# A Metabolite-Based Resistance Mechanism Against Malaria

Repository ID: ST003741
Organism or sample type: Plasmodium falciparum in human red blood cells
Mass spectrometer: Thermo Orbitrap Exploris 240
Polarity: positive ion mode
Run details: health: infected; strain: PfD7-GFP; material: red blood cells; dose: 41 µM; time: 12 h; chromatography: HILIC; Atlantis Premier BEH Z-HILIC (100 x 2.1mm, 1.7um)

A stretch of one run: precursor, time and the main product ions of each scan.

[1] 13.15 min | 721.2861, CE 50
strong (>30%): 84.0807 86.0962 110.0715 120.0808 129.1036 455.7142 487.8916
medium (5-30%): 95.0488 373.9053

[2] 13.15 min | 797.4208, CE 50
strong (>30%): 485.6517

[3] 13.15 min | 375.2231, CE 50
strong (>30%): 100.0754 117.1020 287.1757 375.2245

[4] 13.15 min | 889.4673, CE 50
strong (>30%): 110.0712 120.0818 165.1624 289.0070

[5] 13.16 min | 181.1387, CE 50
strong (>30%): 61.0590 74.0785 181.1386
medium (5-30%): 121.0872 135.1139 164.1122

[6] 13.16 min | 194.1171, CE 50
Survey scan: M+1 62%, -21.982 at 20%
strong (>30%): 135.0439 194.1171
medium (5-30%): 58.0652 107.0492

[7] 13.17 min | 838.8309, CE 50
strong (>30%): 95.4485 228.4281 238.7256 463.6210

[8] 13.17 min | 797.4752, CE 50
strong (>30%): 553.3076 573.2663

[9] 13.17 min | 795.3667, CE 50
strong (>30%): 106.5371 150.6700 595.1109

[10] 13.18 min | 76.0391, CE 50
strong (>30%): 41.6235 54.3662 58.0654 76.0395

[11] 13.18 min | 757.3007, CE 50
strong (>30%): 408.5354 430.2609 649.9633

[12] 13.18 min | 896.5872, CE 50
strong (>30%): 496.5443 553.4677 558.6043 639.6113 680.5649 697.6781 706.3683 732.9214 749.4369 799.5342

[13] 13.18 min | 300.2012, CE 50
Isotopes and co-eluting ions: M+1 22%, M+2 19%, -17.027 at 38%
strong (>30%): 66.8651 95.2427 179.0531 226.9586

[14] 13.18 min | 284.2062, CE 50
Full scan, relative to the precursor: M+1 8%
strong (>30%): 52.4975 58.9583 77.6965 121.8570 211.8907 261.3584

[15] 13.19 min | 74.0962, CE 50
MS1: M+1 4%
strong (>30%): 74.0963
medium (5-30%): 46.0650

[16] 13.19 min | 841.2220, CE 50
strong (>30%): 553.3042 637.3218 767.4457 820.4841

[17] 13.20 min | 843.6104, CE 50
strong (>30%): 863.4746 1607.5865 2772.6880

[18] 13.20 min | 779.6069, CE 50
strong (>30%): 779.4390 843.0104 917.1232 1171.2826 3683.5339 4709.9434

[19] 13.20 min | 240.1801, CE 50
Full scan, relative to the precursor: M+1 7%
strong (>30%): 57.9609 71.5122 88.9543 103.1316 114.8339 143.4710 182.5972

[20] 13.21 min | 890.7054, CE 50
strong (>30%): 467.1918 553.3030 637.3375 654.3555 767.4471 857.9525

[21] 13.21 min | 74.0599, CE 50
strong (>30%): 46.0651
medium (5-30%): 74.0602

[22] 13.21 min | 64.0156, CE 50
strong (>30%): 50.6343 51.5219 53.3659

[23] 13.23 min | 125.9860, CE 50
strong (>30%): 45.5036 80.0493 108.0444 117.3650

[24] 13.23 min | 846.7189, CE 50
strong (>30%): 110.0710
medium (5-30%): 93.0446 120.0809 129.1026

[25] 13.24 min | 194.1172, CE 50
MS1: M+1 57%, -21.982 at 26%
strong (>30%): 58.0651 135.0439 194.1177
medium (5-30%): 107.0495

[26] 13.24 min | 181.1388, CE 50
strong (>30%): 74.0786 121.0875
medium (5-30%): 43.9920 61.0588 88.9206 181.1388

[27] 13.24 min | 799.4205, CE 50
strong (>30%): 524.6985

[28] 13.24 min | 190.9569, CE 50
strong (>30%): 43.4409 61.4111 101.5436 108.9041 157.2207 167.5729

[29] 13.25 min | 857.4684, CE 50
strong (>30%): 433.6446 552.8672

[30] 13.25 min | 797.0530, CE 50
strong (>30%): 653.3779 767.4461

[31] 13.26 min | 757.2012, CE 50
strong (>30%): 757.4094 1013.9911 3330.7812

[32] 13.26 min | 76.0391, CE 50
strong (>30%): 42.3286 44.7057 46.0923 46.5913 49.3040 59.4355 76.0392

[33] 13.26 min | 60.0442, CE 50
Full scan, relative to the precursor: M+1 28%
strong (>30%): 43.0178 60.0443
weak (<5%): 42.0336

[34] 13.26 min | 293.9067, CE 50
strong (>30%): 81.7623 94.5955 103.6137 148.1940 249.5797 252.8831 270.8911

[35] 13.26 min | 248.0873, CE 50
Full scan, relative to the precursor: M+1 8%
strong (>30%): 74.0854 74.2796 92.2214 100.4542 114.4350 117.1681 122.9038 131.5927 202.8097

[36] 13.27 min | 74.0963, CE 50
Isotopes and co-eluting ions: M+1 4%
strong (>30%): 74.0964
medium (5-30%): 46.0651

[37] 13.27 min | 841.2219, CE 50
strong (>30%): 418.8068 507.0646 538.2383 553.3209 654.3570 767.4458 829.4741

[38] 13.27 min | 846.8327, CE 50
strong (>30%): 550.6136 616.2148 629.3931 808.5824

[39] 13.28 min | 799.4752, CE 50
strong (>30%): 442.0643 470.2116

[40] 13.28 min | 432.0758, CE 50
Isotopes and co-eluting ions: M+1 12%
strong (>30%): 111.2186 152.2008 163.6498 192.0401

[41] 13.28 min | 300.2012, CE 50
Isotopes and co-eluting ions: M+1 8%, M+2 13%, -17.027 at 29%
strong (>30%): 53.2507 74.4145 81.4608 160.3282

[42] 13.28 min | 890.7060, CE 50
strong (>30%): 546.2538 553.3117 640.9475 654.3582 767.4420 768.4349 889.0713

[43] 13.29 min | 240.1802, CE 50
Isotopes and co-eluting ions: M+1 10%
strong (>30%): 56.6193 57.4605 78.5410 94.1864 153.7606

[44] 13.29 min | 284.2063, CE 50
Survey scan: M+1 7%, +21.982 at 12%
strong (>30%): 60.1160 74.4588 102.9910 164.5181 209.2785

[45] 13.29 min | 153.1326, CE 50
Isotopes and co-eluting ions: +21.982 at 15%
strong (>30%): 89.0975
medium (5-30%): 47.8376 59.5760 76.4392 136.1069
weak (<5%): 56.1396

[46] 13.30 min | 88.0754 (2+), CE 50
strong (>30%): 43.0179 70.0651 88.0757
medium (5-30%): 53.3165 56.0689 84.9927 118.0383 135.6899 136.5643 175.6937

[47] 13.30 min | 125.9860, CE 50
strong (>30%): 52.9143 75.0227 108.0442

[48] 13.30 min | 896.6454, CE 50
strong (>30%): 409.5075 828.4592

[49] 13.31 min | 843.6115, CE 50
strong (>30%): 559.4679

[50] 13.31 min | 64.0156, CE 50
strong (>30%): 56.7552 58.1761

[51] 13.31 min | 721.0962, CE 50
strong (>30%): 84.0808 86.0964 110.0715 120.0806 136.0742 357.1428 374.0269 374.0882 404.8339

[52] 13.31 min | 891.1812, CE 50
strong (>30%): 472.2558 654.3618 767.4357 768.4465 772.4289 772.9350 866.5184 875.4677 885.7655

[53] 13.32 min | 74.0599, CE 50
strong (>30%): 46.0651
medium (5-30%): 74.0601

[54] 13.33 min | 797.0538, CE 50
strong (>30%): 543.6627 654.3528

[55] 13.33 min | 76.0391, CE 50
strong (>30%): 40.0216 40.5166 60.0875 73.6732 76.0395

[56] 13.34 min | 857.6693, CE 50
strong (>30%): 473.5059

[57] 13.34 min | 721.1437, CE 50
strong (>30%): 84.0809 86.0964 110.0708 120.0807 711.8569

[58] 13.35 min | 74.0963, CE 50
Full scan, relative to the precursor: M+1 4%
strong (>30%): 74.0964
medium (5-30%): 46.0651

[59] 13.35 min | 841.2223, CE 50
strong (>30%): 441.1998 553.3170 646.8444 654.3642 767.4451 820.4833
medium (5-30%): 446.6885

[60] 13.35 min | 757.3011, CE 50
strong (>30%): 427.8788 566.5412

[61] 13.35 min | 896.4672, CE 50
strong (>30%): 497.2155 817.6464

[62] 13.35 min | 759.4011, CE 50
strong (>30%): 409.8470 587.1880 591.1489 636.2617

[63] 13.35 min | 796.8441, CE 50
strong (>30%): 654.3644 767.4476 772.4291

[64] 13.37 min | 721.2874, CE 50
strong (>30%): 84.0807 86.0961 91.0723 110.0715
medium (5-30%): 84.0443 237.1302 279.1297

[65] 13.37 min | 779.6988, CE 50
strong (>30%): 454.2602 492.1231 525.1843 546.5569 551.6420 561.4424 570.9958 590.1561 595.0769 633.1890

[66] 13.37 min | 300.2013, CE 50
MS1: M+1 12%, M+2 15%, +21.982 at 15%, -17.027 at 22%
strong (>30%): 58.9909 107.9144 125.0895 168.5750 176.5137 211.2716

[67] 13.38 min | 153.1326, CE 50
strong (>30%): 89.0974
medium (5-30%): 136.1062

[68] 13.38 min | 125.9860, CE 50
strong (>30%): 55.5817 75.2555 108.0449

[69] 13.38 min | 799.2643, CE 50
strong (>30%): 422.8979 585.8889 638.9451 704.6714 709.8242 794.0443

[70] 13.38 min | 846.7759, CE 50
strong (>30%): 516.3067 723.1978 724.1391 742.5636 756.5427 761.3152 782.0168 794.4758 813.4107 832.8365

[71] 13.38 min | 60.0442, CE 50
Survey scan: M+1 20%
strong (>30%): 43.0178 60.0443
weak (<5%): 42.0337

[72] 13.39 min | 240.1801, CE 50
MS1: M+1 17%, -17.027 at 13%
strong (>30%): 58.8702 78.4550 88.8082 109.3368

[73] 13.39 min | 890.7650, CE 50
strong (>30%): 400.1647 476.2602 553.3124 637.3395 654.3582 767.4451 768.4445 774.4296 813.4310 866.5052

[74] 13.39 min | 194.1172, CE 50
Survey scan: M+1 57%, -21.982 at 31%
strong (>30%): 58.0650 135.0442 194.1181
medium (5-30%): 94.0007 107.0493

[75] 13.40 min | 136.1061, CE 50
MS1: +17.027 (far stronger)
strong (>30%): 89.0974
medium (5-30%): 136.1065

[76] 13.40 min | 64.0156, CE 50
strong (>30%): 41.6166 42.8755 50.9046 52.3334 60.8050

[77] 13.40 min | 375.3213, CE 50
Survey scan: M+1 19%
strong (>30%): 67.6251 79.1384 196.6031 228.4359 255.1765

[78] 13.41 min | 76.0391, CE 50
strong (>30%): 42.2714 45.5603 50.2605 51.0087 57.0604 58.3596 61.4715 65.4439 67.5066 76.0393

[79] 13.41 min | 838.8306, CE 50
strong (>30%): 99.5936 140.0910 345.2890

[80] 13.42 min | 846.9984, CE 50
strong (>30%): 845.8983 1824.5109

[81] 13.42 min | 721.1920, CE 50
strong (>30%): 84.0807 86.0964 110.0714 129.1025 156.0886
medium (5-30%): 262.1367

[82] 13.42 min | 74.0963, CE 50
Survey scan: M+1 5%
strong (>30%): 74.0964
medium (5-30%): 46.0651

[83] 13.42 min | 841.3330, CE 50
strong (>30%): 504.2831 654.3618 767.4405

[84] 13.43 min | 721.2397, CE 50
strong (>30%): 84.0809 86.0964 110.0716 328.9135 429.2238
medium (5-30%): 87.9604 193.8316 290.7824 391.0021

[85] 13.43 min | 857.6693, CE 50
strong (>30%): 435.5377 437.4084 465.2507 544.0749 556.8283 590.9753 597.8911 793.0377 806.5950 838.8204

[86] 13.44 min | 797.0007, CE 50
strong (>30%): 595.3201

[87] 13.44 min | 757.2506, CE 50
strong (>30%): 503.5910

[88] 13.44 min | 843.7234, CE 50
strong (>30%): 404.6525

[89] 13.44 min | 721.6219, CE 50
strong (>30%): 86.0964 110.0708 341.1500 451.4521 569.9825

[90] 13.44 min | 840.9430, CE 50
strong (>30%): 654.3745 835.1511

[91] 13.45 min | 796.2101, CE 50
strong (>30%): 110.0712 289.2133 400.8095 490.9408

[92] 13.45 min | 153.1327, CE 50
strong (>30%): 89.0975
medium (5-30%): 136.1062 153.1346

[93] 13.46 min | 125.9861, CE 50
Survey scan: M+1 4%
strong (>30%): 47.3811 48.7027 72.3877 84.9597 94.6849 108.0445

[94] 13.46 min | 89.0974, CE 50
strong (>30%): 89.0974
medium (5-30%): 59.0595 87.3158

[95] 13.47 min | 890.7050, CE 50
strong (>30%): 458.2572 654.3667 767.4377

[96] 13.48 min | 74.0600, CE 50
strong (>30%): 46.0651

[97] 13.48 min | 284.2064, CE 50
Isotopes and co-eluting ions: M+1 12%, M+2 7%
strong (>30%): 50.8508 52.7936 58.4008 64.9227 99.2718 117.0184 176.6060 223.8245 228.4169 253.5587

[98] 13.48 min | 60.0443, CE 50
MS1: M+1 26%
strong (>30%): 43.0178 60.0443
weak (<5%): 42.0338

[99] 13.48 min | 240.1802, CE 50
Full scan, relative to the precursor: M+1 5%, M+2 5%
strong (>30%): 112.0907 166.9910 191.9927 216.1776 222.9715

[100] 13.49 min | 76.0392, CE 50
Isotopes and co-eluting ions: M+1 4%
strong (>30%): 42.3637 45.9178 76.0392
